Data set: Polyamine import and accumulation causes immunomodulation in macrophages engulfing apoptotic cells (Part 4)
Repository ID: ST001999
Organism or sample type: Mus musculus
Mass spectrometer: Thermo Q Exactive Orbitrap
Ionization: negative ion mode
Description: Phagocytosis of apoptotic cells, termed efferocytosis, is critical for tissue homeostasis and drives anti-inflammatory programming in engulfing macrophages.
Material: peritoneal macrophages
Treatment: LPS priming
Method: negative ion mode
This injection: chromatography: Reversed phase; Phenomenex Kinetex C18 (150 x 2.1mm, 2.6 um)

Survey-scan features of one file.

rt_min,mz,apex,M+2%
0.75,373.010,2.7e6,2
0.75,455.013,1.6e6,4
0.75,551.032,1.6e6,4
0.75,537.016,1.1e6,-
0.75,633.035,7.9e5,-
0.75,440.997,5.0e5,-
0.77,358.995,7.0e5,-
0.77,523.000,3.9e5,-
0.77,687.007,2.2e5,-
0.79,619.019,6.6e5,-
0.80,783.026,1.8e5,-
0.83,97.039,4.2e5,-
0.85,141.015,5.4e7,-
0.86,715.038,4.9e5,-
0.86,485.003,3.5e5,-
0.86,567.006,3.1e5,9
0.86,605.004,2.9e5,-
0.86,649.009,2.2e5,-
0.86,113.992,1.7e5,-
0.86,797.041,1.7e5,-
0.87,403.000,4.4e5,9
0.87,388.984,2.5e5,7
0.87,552.990,2.2e5,-
0.87,634.993,1.6e5,-
0.87,320.997,4.0e5,9
0.87,68.013,3.5e5,-
0.87,470.987,2.2e5,10
0.88,156.990,5.8e5,8
0.88,306.981,1.8e5,-
0.91,262.976,2.4e5,-
0.91,344.979,2.1e5,31
0.92,112.984,3.4e6,-
0.92,316.984,1.8e5,-
0.94,116.927,2.0e6,-
0.94,166.993,3.9e5,-
0.94,232.965,2.5e5,-
0.94,234.981,1.6e5,-
0.98,102.955,2.1e5,-
0.99,116.927,2.1e6,-
1.00,218.949,3.4e5,-
1.04,103.013,1.3e6,-
1.04,96.968,7.7e5,-
1.04,109.039,7.5e5,-
1.04,84.989,6.8e5,-
1.04,72.008,4.2e5,-
1.04,152.977,2.9e5,-
1.04,164.956,1.6e5,-
1.05,68.013,6.4e5,-
1.05,190.954,2.0e5,-
1.13,141.015,5.0e6,-
1.15,162.967,1.7e5,-
1.16,72.008,4.1e5,-
1.25,112.984,2.0e6,-
1.25,72.008,4.0e5,-
1.36,141.015,2.6e6,-
1.37,112.984,2.0e6,-
1.37,68.013,5.4e5,-
1.44,112.984,1.8e6,-
1.48,134.893,3.6e5,-
1.54,112.984,1.8e6,-
1.55,94.979,4.3e5,-
1.56,141.015,2.0e6,-
1.61,103.013,1.7e6,-
1.61,113.034,2.8e5,-
1.61,85.003,2.8e5,-
1.67,112.984,2.0e6,-
1.67,103.013,1.7e6,-
1.67,113.034,2.9e5,-
1.67,217.002,5.1e5,-
1.67,202.986,4.5e5,-
1.67,75.007,3.9e5,-
1.67,115.050,3.8e5,-
1.67,188.971,3.3e5,-
1.67,174.955,1.9e5,5
1.70,134.046,2.7e5,-
1.70,130.991,5.1e5,-
1.70,150.997,1.8e5,-
1.70,85.028,1.7e5,-
1.71,115.075,8.7e5,-
1.71,68.013,6.6e5,-
1.71,207.011,5.3e5,-
1.71,194.988,1.8e5,-
1.72,141.015,6.1e6,1
1.72,112.984,3.5e6,-
1.72,127.000,3.5e6,-
1.72,106.040,2.5e6,-
1.72,149.060,6.3e5,-
1.72,102.955,2.0e5,-
1.72,229.018,1.6e5,-
1.72,116.927,2.8e6,-
1.72,171.102,3.1e5,-
1.72,149.993,1.8e5,-
1.72,125.034,1.7e5,-
1.73,228.160,8.0e5,-
1.73,244.985,2.6e5,-
1.74,248.079,7.9e5,-
1.74,185.117,2.4e5,-
1.74,243.160,1.7e5,-
1.76,112.984,4.2e6,1
1.76,103.013,2.4e6,-
1.76,109.039,1.6e6,-
1.76,87.007,5.8e5,-
1.76,87.044,2.5e5,-
1.76,73.028,1.9e5,-
1.76,101.059,1.9e5,-
1.76,155.000,1.6e5,-
1.77,106.040,3.7e6,-
1.77,362.969,2.0e5,-
1.77,242.176,5.0e6,-
1.77,87.018,1.8e5,-
1.78,91.029,4.9e5,-
1.79,106.040,3.7e6,-
1.79,412.966,2.5e5,-
1.80,299.098,5.6e6,6
1.80,97.039,1.0e6,-
1.80,299.044,8.2e5,-
1.80,129.054,7.8e5,-
1.80,124.050,6.8e5,-
1.80,240.077,6.3e5,5
1.80,72.008,6.0e5,-
1.80,99.018,5.9e5,-
1.80,82.040,5.0e5,-
1.80,82.028,4.5e5,-
1.80,123.055,4.0e5,-
1.80,114.935,3.6e5,-
1.80,142.050,2.2e5,-
1.80,307.065,1.6e5,-
1.81,239.077,9.3e6,7
1.81,285.083,4.6e6,6
1.81,121.028,9.8e5,2
1.81,115.039,6.4e5,-
1.81,161.099,5.9e5,-
1.81,275.054,3.5e5,-
1.81,221.067,2.5e5,-
1.81,116.933,1.6e5,-
1.82,129.091,7.1e5,-
1.83,106.040,3.4e6,-
1.85,124.050,6.0e5,-
1.85,297.152,4.8e6,4
1.85,265.148,1.7e6,5
1.85,116.034,2.5e5,-
1.85,182.988,2.1e5,-
1.87,199.133,1.9e5,-
1.88,311.168,1.6e7,4
1.88,221.121,6.9e6,3
1.88,116.927,5.0e6,-
1.88,293.176,1.9e6,-
1.88,207.105,1.3e6,-
1.88,153.054,9.2e5,-
1.88,169.049,6.8e5,-
1.88,109.028,5.9e5,-
1.88,117.927,5.8e5,-
1.88,309.174,3.1e5,-
1.88,124.015,3.1e5,-
1.88,123.901,2.9e5,-
1.88,379.156,2.6e5,-
1.88,108.020,2.6e5,-
1.88,247.082,2.4e5,-
1.88,114.933,2.3e5,-
1.88,222.120,1.7e5,-
1.88,323.168,1.7e5,-
1.90,183.010,1.7e5,-
1.90,325.184,1.4e7,4
1.90,393.171,2.1e5,-
1.91,119.033,2.9e5,-
1.92,339.199,9.3e6,4
1.92,134.893,7.4e5,-
1.92,136.890,2.2e5,-
1.94,143.106,1.0e7,-
1.95,143.106,1.8e7,-
1.95,305.215,2.0e5,-
1.96,365.164,1.6e5,-
1.97,106.040,4.3e6,-
1.97,375.293,7.4e5,3
1.97,351.202,3.2e5,-
1.97,365.218,2.2e5,-
1.98,389.309,1.4e6,-
1.98,467.286,2.0e5,9
2.01,106.040,3.9e6,-
2.01,239.059,6.6e5,-
2.07,157.122,1.2e6,-
2.08,106.039,4.5e6,-
2.14,108.019,2.8e5,-
2.17,107.035,1.1e6,-
2.18,65.013,2.8e5,-
2.19,106.039,9.8e6,-
2.20,107.035,1.6e6,-
2.20,73.015,2.8e5,-
2.21,120.019,4.3e5,-
2.23,106.039,1.3e7,-
2.25,107.035,2.3e6,-
2.25,120.019,4.4e5,-
2.25,93.008,3.2e5,-
2.29,106.039,1.5e7,-
2.29,107.035,2.8e6,-
2.29,120.019,4.4e5,-
2.31,106.039,1.2e7,-
2.33,65.013,4.3e5,-
2.33,116.927,4.1e6,-
2.33,145.051,1.0e6,-
2.36,108.019,4.3e5,-
2.36,106.039,1.6e7,-
2.36,99.018,4.3e5,-
2.38,107.035,3.1e6,-
2.38,145.051,9.8e5,-
2.38,107.043,9.7e5,-
2.38,118.040,5.2e5,-
2.42,134.035,4.5e5,-
2.42,65.013,4.0e5,-
2.43,106.039,1.7e7,-
2.43,117.927,5.0e5,-
2.47,65.013,4.0e5,-
2.49,107.043,9.3e5,-
2.49,145.051,9.1e5,-
2.51,116.927,4.5e6,-
2.51,107.035,3.0e6,-
2.51,118.040,5.0e5,-
2.53,106.039,1.6e7,-
2.56,227.201,2.5e5,-
2.57,145.051,8.7e5,-
2.60,118.040,4.7e5,-
2.64,106.039,1.4e7,-
2.64,107.035,2.5e6,-
2.65,124.050,4.1e5,-
2.65,279.233,2.5e5,-
2.68,106.039,1.5e7,-
2.68,145.051,9.1e5,-
2.68,109.039,8.0e5,-
2.68,118.040,4.7e5,-
2.68,108.019,3.5e5,-
2.72,107.043,8.4e5,-
2.76,106.039,1.5e7,-
2.77,107.035,2.7e6,-
2.77,145.051,9.3e5,-
2.77,118.040,5.0e5,-
2.84,108.019,4.1e5,-
2.88,106.039,1.7e7,-
2.89,118.040,5.6e5,-
2.90,120.019,5.3e5,-
2.90,65.013,4.7e5,-
2.91,107.035,3.6e6,-
2.91,145.051,1.1e6,-
2.93,255.232,7.2e6,1
2.93,145.051,1.2e6,-
2.93,107.043,1.1e6,67
2.93,585.528,2.2e5,9
2.95,106.040,1.9e7,-
2.95,107.035,4.0e6,-
2.95,108.019,5.1e5,-
2.97,281.248,4.5e5,-
2.98,107.035,4.1e6,-
2.98,120.019,6.6e5,-
3.01,107.035,3.8e6,-
3.03,106.039,2.1e7,-
3.03,116.927,4.6e6,-
3.03,107.035,4.5e6,-
3.03,145.051,1.3e6,-
3.03,134.035,6.1e5,-
3.03,93.008,5.9e5,-
3.08,120.019,7.3e5,-
3.08,109.039,7.1e5,-
3.12,120.019,6.7e5,-
3.12,107.043,1.1e6,-
3.14,108.019,6.5e5,-
3.15,145.051,1.4e6,-
3.17,106.039,2.1e7,-
3.20,107.043,1.3e6,-
3.21,134.035,6.5e5,-
3.21,120.019,8.7e5,-
3.28,106.039,2.6e7,-
3.28,107.035,5.8e6,-
3.28,145.051,1.6e6,-
3.28,108.019,6.9e5,-
3.28,82.028,4.2e5,-
3.31,107.043,1.5e6,-
3.35,107.043,1.4e6,-
3.35,134.035,7.1e5,-
3.35,120.019,9.6e5,-
3.36,107.035,4.9e6,-
3.36,73.015,3.8e5,-
3.42,120.019,1.1e6,-
3.42,65.013,7.5e5,-
3.42,106.039,2.5e7,-
3.42,107.035,5.5e6,-
3.42,145.051,1.6e6,-
3.42,108.019,7.7e5,-
3.45,65.013,7.2e5,-
3.47,283.264,4.2e6,2
3.48,106.039,2.3e7,-
3.48,107.035,5.3e6,-
3.48,136.014,1.6e5,-
3.49,123.030,1.6e5,-
3.50,108.055,2.2e5,-
3.51,120.019,1.0e6,-
3.52,106.039,2.5e7,-
3.52,107.035,5.9e6,-
3.52,145.051,1.6e6,-
3.53,122.035,9.8e5,-
3.53,130.040,8.8e5,-
3.53,65.013,8.2e5,-
3.53,109.039,7.7e5,-
3.53,69.008,7.5e5,-
3.53,157.051,5.5e5,-
3.53,124.014,5.4e5,-
3.53,132.019,3.0e5,-
3.53,146.035,2.6e5,-
3.53,158.046,2.4e5,-
3.53,159.030,2.4e5,-
3.53,121.998,2.3e5,-
3.53,161.046,2.1e5,-
3.53,123.019,2.0e5,-
3.53,173.046,1.7e5,-
3.53,131.035,1.8e6,-
3.53,100.998,1.0e6,-
3.53,93.008,9.8e5,-
3.53,118.040,8.3e5,-
3.53,108.019,8.0e5,-
3.53,134.035,7.6e5,-
3.53,117.019,4.9e5,-
3.53,172.062,4.8e5,-
3.53,66.008,4.5e5,-
3.53,65.997,4.3e5,-
3.53,94.003,4.2e5,-
3.53,97.003,3.9e5,-
3.53,147.030,3.1e5,-
3.53,135.030,2.9e5,-
3.53,108.038,2.8e5,-
3.53,109.003,2.7e5,-
3.53,213.089,2.2e5,-
3.55,106.039,2.4e7,-
3.57,134.058,2.0e5,-
3.58,106.039,2.5e7,-
3.58,108.019,8.0e5,-
3.58,141.019,2.2e5,-
3.58,121.027,2.2e5,-
3.61,107.035,5.2e6,-
3.61,106.043,1.7e5,-
3.64,80.000,6.1e5,-
3.64,66.008,4.1e5,-
3.64,106.039,2.6e7,-
3.64,107.035,5.5e6,-
3.64,65.013,8.4e5,-
3.68,116.927,8.2e6,-
3.68,145.051,1.6e6,-
3.68,93.008,1.1e6,-
3.68,90.008,9.0e5,-
3.68,108.019,8.0e5,-
3.68,138.030,2.1e5,-
3.69,120.019,1.1e6,-
3.69,118.003,6.5e5,-
3.69,133.998,2.0e5,-
3.69,143.035,1.9e5,-
3.69,144.019,1.7e5,-
3.69,155.035,1.6e5,-
3.71,106.039,2.5e7,-
3.71,107.035,5.6e6,-
3.74,116.927,1.8e7,1
3.74,117.927,2.1e6,-
3.74,114.933,8.7e5,-
3.74,121.050,8.5e5,-
3.74,163.061,4.5e5,-
3.74,186.077,2.8e5,-
3.74,149.046,2.5e5,-
3.74,109.039,1.8e6,-
3.74,133.051,1.0e6,-
3.74,120.055,9.3e5,5
3.74,110.034,5.9e5,-
3.74,136.050,4.3e5,-
3.74,147.066,3.9e5,-
3.74,159.066,3.4e5,-
3.74,171.066,3.1e5,-
3.74,175.061,1.6e5,-
3.75,134.893,2.0e6,-
3.75,132.055,9.3e5,7
3.75,136.890,6.2e5,-
3.75,148.050,3.5e5,-
3.75,150.066,2.8e5,-
3.75,138.066,2.2e5,-
3.75,144.055,1.9e5,-
3.75,146.071,1.7e5,-
3.75,134.071,1.6e5,-
3.76,91.029,1.1e6,-
3.76,88.002,3.6e5,-
3.76,173.081,2.3e5,-
3.76,127.000,2.5e6,-
3.76,158.938,2.0e6,-
3.76,223.019,5.5e5,-
3.76,115.919,3.8e5,-
3.76,194.973,3.7e5,-
3.76,159.938,2.1e5,-
3.76,187.097,2.0e5,-
3.76,196.971,1.6e5,-
3.77,141.015,1.3e7,1
3.77,123.901,6.4e6,78
3.77,217.002,4.4e6,-
3.77,234.975,1.3e6,-
3.77,132.866,1.3e6,-
3.77,134.864,1.3e6,-
3.77,214.832,1.0e6,-
3.77,127.896,9.1e5,-
